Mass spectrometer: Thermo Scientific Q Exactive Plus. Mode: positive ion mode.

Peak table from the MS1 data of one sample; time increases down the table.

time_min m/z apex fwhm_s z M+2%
9.94 552.3506 1.7e7 4 3 -
9.94 540.9998 8.0e6 3 3 -
9.94 546.6752 7.9e6 3 3 -
9.94 535.3244 5.9e6 3 3 -
9.96 542.3351 7.8e6 6 3 -
9.99 555.6755 6.4e6 4 3 -
10.00 567.0263 1.5e7 4 3 -
10.00 561.3510 6.2e6 4 3 -
10.00 549.9997 4.5e6 4 3 -
10.03 557.0109 8.3e6 6 3 -
10.06 581.7017 1.3e7 4 3 -
10.06 576.0263 6.0e6 4 3 -
10.06 570.3508 5.8e6 3 3 -
10.08 571.6862 7.6e6 6 3 -
10.12 596.3768 1.2e7 4 3 -
10.12 585.0259 4.9e6 4 3 -
10.12 590.7014 4.6e6 4 3 -
10.15 453.2561 7.4e6 5 2 -
10.15 586.3614 7.2e6 6 3 -
10.18 611.0522 9.5e6 3 3 -
10.20 601.0367 6.1e6 6 3 -
10.23 625.7279 7.4e6 4 3 -
10.23 474.0553 4.7e6 4 - -
10.23 473.8045 4.6e6 4 2 -
10.24 475.2692 7.9e6 5 2 -
10.27 615.7123 5.0e6 6 3 -
10.28 485.0617 6.3e6 4 - -
10.28 640.4031 4.8e6 4 3 -
10.30 484.8109 6.5e6 4 2 -
10.34 497.2820 8.3e6 5 2 -
10.34 495.8172 7.8e6 4 2 -
10.34 496.0680 7.6e6 4 - -
10.39 506.8238 7.6e6 4 2 -
10.39 507.0745 7.5e6 4 - -
10.43 519.2948 8.3e6 4 2 -
10.44 518.0810 8.4e6 3 - -
10.44 517.8302 8.0e6 3 2 -
10.44 679.3819 5.3e6 4 1 9
10.44 464.2821 4.5e6 4 1 -
10.45 533.3240 1.9e7 4 1 4
10.45 516.2979 1.8e7 4 1 3
10.45 498.2872 1.2e7 4 1 -
10.49 529.0874 7.5e6 4 - -
10.49 528.8367 7.4e6 4 2 -
10.51 541.3080 7.3e6 5 2 -
10.53 540.0943 7.0e6 4 - -
10.53 539.8434 6.8e6 4 2 -
10.55 628.3681 2.8e7 3 1 8
10.55 466.3157 1.4e7 3 1 5
10.55 645.3947 6.8e6 4 1 9
10.59 551.1007 7.0e6 4 - -
10.59 563.3214 6.8e6 5 2 -
10.59 550.8499 6.7e6 4 2 -
10.60 271.0598 3.7e7 5 1 1
10.63 562.1075 6.6e6 4 - -
10.63 561.8567 6.1e6 4 2 -
10.64 139.1115 2.5e7 6 1 -
10.65 585.3346 6.0e6 5 2 -
10.67 573.1142 6.3e6 3 - -
10.67 572.8633 5.6e6 3 2 -
10.71 584.1205 5.2e6 4 - -
10.73 607.3474 4.7e6 4 2 -
10.75 595.1269 4.6e6 4 - -
10.95 246.2425 1.4e7 4 1 -
11.11 373.2731 4.8e6 4 1 -
11.21 414.2995 4.4e6 3 1 -
11.27 114.0912 7.5e6 28 - -
11.40 447.1283 8.9e6 4 1 -
11.40 429.1177 7.6e6 3 1 -
11.40 464.1548 6.0e6 4 1 -
11.48 450.3208 3.2e7 3 1 5
11.48 432.3103 3.0e7 3 1 5
11.48 414.2997 1.4e7 3 1 -
11.48 629.3999 1.3e7 4 1 8
11.48 612.3734 8.4e6 3 1 10
11.51 373.2731 1.9e7 2 1 -
11.51 355.2625 1.0e7 2 1 -
11.51 588.3735 6.6e6 2 - -
11.51 391.2835 4.6e6 5 1 -
11.51 508.1804 4.5e6 3 1 -
11.51 571.3470 4.4e6 2 - -
11.52 517.3293 7.6e6 3 1 -
11.53 464.2819 1.6e7 3 1 8
11.53 482.2923 1.2e7 3 1 -
11.53 500.3028 8.3e6 3 1 -
11.53 965.6107 5.5e6 2 1 -
11.55 466.3152 1.3e8 3 1 5
11.55 448.3048 2.2e7 3 1 -
11.55 948.6495 1.5e7 3 1 -
11.55 483.3417 1.2e7 3 1 -
11.55 430.2943 1.1e7 3 1 -
11.55 931.6229 8.9e6 3 1 -
11.56 432.3101 1.9e7 3 1 -
11.56 450.3207 1.8e7 3 1 -
11.56 414.2995 1.0e7 3 1 -
11.57 552.2062 5.3e6 3 1 -
11.74 114.0913 5.1e6 2 - -
11.79 114.0912 5.7e6 17 - -
11.81 407.2788 6.8e6 3 1 -
11.89 228.1957 8.7e6 6 1 -
11.89 318.3000 7.2e6 3 - -
11.89 362.3261 4.4e6 2 - -
11.96 811.4457 5.2e6 3 1 -
11.97 274.2735 1.8e9 4 1 1
11.97 500.3784 6.4e6 8 - -
11.99 797.4666 5.1e7 3 1 15
11.99 158.1537 7.5e6 5 1 -
12.00 98.5118 8.4e6 12 - -
12.00 110.0198 6.1e6 12 - -
12.02 230.2474 2.2e8 3 1 1
12.04 318.2997 2.8e8 3 1 -
12.04 334.2946 1.3e7 2 1 -
12.04 113.9634 6.2e6 5 - -
12.05 290.2684 1.8e8 3 1 2
12.06 186.2212 2.4e7 4 1 -
12.08 357.2780 1.0e8 3 1 3
12.08 362.3256 3.9e7 4 1 2
12.08 572.3780 1.1e7 3 1 7
12.08 555.3515 1.0e7 3 1 7
12.08 375.2885 9.3e6 3 1 -
12.08 406.3518 6.8e6 3 1 -
12.13 272.2579 2.5e7 3 1 -
12.13 98.5118 1.6e7 9 - -
12.13 114.0911 5.7e6 94 - -
12.14 244.2632 1.2e7 3 1 -
12.18 113.9634 8.7e6 13 - -
12.21 288.2892 2.7e7 3 1 -
12.23 373.2729 2.0e8 3 1 3
12.23 355.2624 1.0e8 3 1 4
12.23 817.5799 8.7e7 2 1 15
12.23 426.3203 7.3e7 3 1 4
12.23 834.6065 5.4e7 3 1 16
12.23 391.2833 2.7e7 3 1 3
12.23 839.5622 6.6e6 3 1 -
12.23 468.3308 4.7e6 3 1 -
12.27 450.3202 1.1e8 3 1 5
12.27 432.3097 9.3e7 3 1 4
12.27 414.2992 4.2e7 3 1 4
12.27 899.6328 2.1e7 2 1 18
12.27 467.3467 7.1e6 3 1 -
12.29 288.2891 3.9e7 3 1 1
12.30 404.2060 1.1e7 3 1 -
12.30 387.1794 1.1e7 3 1 -
12.31 98.5118 2.1e7 11 - -
12.32 357.2783 2.1e7 3 1 -
12.36 110.0198 2.4e7 12 - -
12.36 113.9634 1.2e7 10 - -
12.36 470.3315 4.7e6 7 1 -
12.38 558.4202 7.6e6 7 1 6
12.39 593.3322 2.3e7 3 1 8
12.40 154.9899 1.0e7 13 - -
12.42 811.4454 1.1e7 4 1 13
12.47 110.0198 2.9e7 6 - -
12.48 415.2108 1.8e7 3 1 4
12.48 432.2373 8.3e6 3 1 5
12.50 98.5118 2.9e7 3 - -
12.52 318.2998 8.9e6 3 1 -
12.54 302.3050 1.1e7 4 1 -
12.56 110.0198 3.1e7 7 - -
12.59 357.2783 5.7e6 3 1 -
12.63 98.5118 3.4e7 17 - -
12.64 154.9899 1.3e7 33 1 7
12.65 376.3049 6.7e6 3 1 -
12.68 113.9634 1.4e7 29 - -
12.69 300.2892 6.5e6 3 1 -
12.70 316.3205 1.7e7 3 1 2
12.70 119.0843 9.0e6 3 1 -
12.72 415.2106 3.4e8 4 1 4
12.72 432.2372 2.0e8 4 1 4
12.72 846.4402 5.7e7 3 1 19
12.72 531.2729 2.8e7 2 1 -
12.72 281.1379 1.2e7 4 1 -
12.72 851.3956 1.2e7 4 1 18
12.72 135.0800 1.2e7 3 1 -
12.72 616.4616 1.1e7 5 1 7
12.72 437.1925 1.1e7 6 1 5
12.72 442.1704 8.5e6 2 2 -
12.72 235.0687 7.7e6 5 2 -
12.72 299.1485 6.4e6 3 1 -
12.72 255.5819 5.6e6 5 2 -
12.73 119.0854 2.6e7 3 1 -
12.73 528.3729 8.1e6 5 1 6
12.82 98.5118 3.1e7 8 - -
12.90 111.0199 8.6e6 79 - -
12.91 300.2891 6.5e6 4 1 -
12.95 110.0197 3.1e7 17 - -
12.95 182.9848 6.2e6 52 - -
12.98 631.1406 7.2e6 3 1 9
12.98 626.1851 6.2e6 2 1 -
12.99 357.2779 4.4e8 4 1 3
12.99 785.5901 1.3e8 2 1 15
12.99 375.2884 4.5e7 4 1 4
12.99 339.2676 1.7e7 4 1 4
12.99 520.3383 1.0e7 3 1 -
12.99 812.5500 6.4e6 2 2 -
12.99 488.2444 4.3e6 5 1 24
13.02 674.5030 7.7e6 7 1 10
13.03 586.4145 6.5e6 6 1 7
13.03 419.3507 4.5e6 3 1 -
13.06 478.2917 1.0e7 4 1 4
